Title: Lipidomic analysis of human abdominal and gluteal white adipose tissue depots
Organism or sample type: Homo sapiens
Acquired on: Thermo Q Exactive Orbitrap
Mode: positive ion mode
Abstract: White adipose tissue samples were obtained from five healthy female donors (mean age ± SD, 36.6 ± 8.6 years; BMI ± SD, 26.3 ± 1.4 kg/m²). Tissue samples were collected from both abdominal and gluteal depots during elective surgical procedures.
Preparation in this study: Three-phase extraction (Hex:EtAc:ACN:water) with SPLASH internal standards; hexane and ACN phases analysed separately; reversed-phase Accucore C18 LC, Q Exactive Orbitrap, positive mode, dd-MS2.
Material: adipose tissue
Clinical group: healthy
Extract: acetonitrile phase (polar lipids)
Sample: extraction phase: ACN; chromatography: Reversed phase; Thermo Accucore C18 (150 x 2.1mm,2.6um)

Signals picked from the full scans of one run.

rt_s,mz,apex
422,434.3763,1.6e5
422,485.3618,1.3e5
422,369.8886,1.0e5
422,378.9015,6.3e4
422,784.5864,6.3e4
422,850.7873,5.5e4
422,426.3953,5.3e4
422,360.8515,4.8e4
422,454.8665,4.6e4
422,453.3991,4.3e4
424,362.9271,4.8e5
424,647.5138,4.0e5
424,300.8961,3.2e5
424,420.8860,3.0e5
424,326.3426,2.3e5
424,379.9175,1.9e5
424,311.9298,1.1e5
424,422.8827,1.0e5
424,478.8451,7.4e4
424,294.2412,7.0e4
424,490.8708,6.9e4
424,562.8188,6.6e4
424,443.8333,6.3e4
424,287.2225,4.1e4
427,498.9026,3.5e5
427,371.1022,1.6e5
427,437.8762,1.5e5
427,971.7537,1.3e5
427,505.8649,1.2e5
427,517.9039,1.2e5
427,612.1653,1.2e5
427,530.4430,1.1e5
427,494.8306,8.6e4
427,400.4161,8.5e4
427,964.7837,8.3e4
427,651.8679,7.7e4
427,683.3682,7.3e4
427,514.8774,6.7e4
427,365.2784,6.1e4
427,532.8833,5.9e4
427,966.7985,5.7e4
427,782.5710,5.5e4
427,475.3108,4.8e4
427,760.5846,4.4e4
427,283.2272,4.3e4
427,579.8094,4.2e4
427,460.2933,4.0e4
430,352.8983,2.4e5
430,515.8931,1.7e5
430,504.8605,1.4e5
430,426.8426,1.2e5
430,445.3685,1.0e5
430,573.8512,9.4e4
430,359.2056,8.5e4
430,355.0706,7.4e4
430,521.8507,6.8e4
430,495.8352,6.3e4
430,580.2298,6.0e4
430,356.3895,6.0e4
430,427.8476,5.9e4
430,572.4893,5.3e4
430,786.6019,5.1e4
430,558.4741,4.8e4
430,362.2909,4.5e4
433,697.4778,3.2e5
433,647.4241,2.7e5
433,710.4916,1.2e5
433,272.9451,1.0e5
433,969.7395,7.9e4
433,709.8268,5.6e4
433,368.2208,5.4e4
433,252.2176,4.6e4
433,252.0508,4.4e4
433,614.8200,4.2e4
435,253.1805,4.8e5
435,427.3583,1.4e5
435,641.8392,7.6e4
435,412.8541,5.9e4
435,558.8586,5.8e4
435,509.8766,4.7e4
438,420.4060,2.5e5
438,403.3793,8.6e4
438,546.8330,6.6e4
438,719.8557,5.4e4
438,385.2352,4.0e4
441,510.3574,5.6e4
441,268.1996,4.9e4
441,660.4870,4.4e4
441,550.8448,4.2e4
443,776.5804,1.0e5
443,497.4254,4.6e4
443,628.8611,4.5e4
443,353.2693,4.5e4
443,514.3769,4.4e4
446,290.8672,1.3e5
446,900.5621,7.7e4
446,557.4142,6.0e4
446,298.2465,4.8e4
446,641.3980,4.7e4
449,537.3146,2.6e5
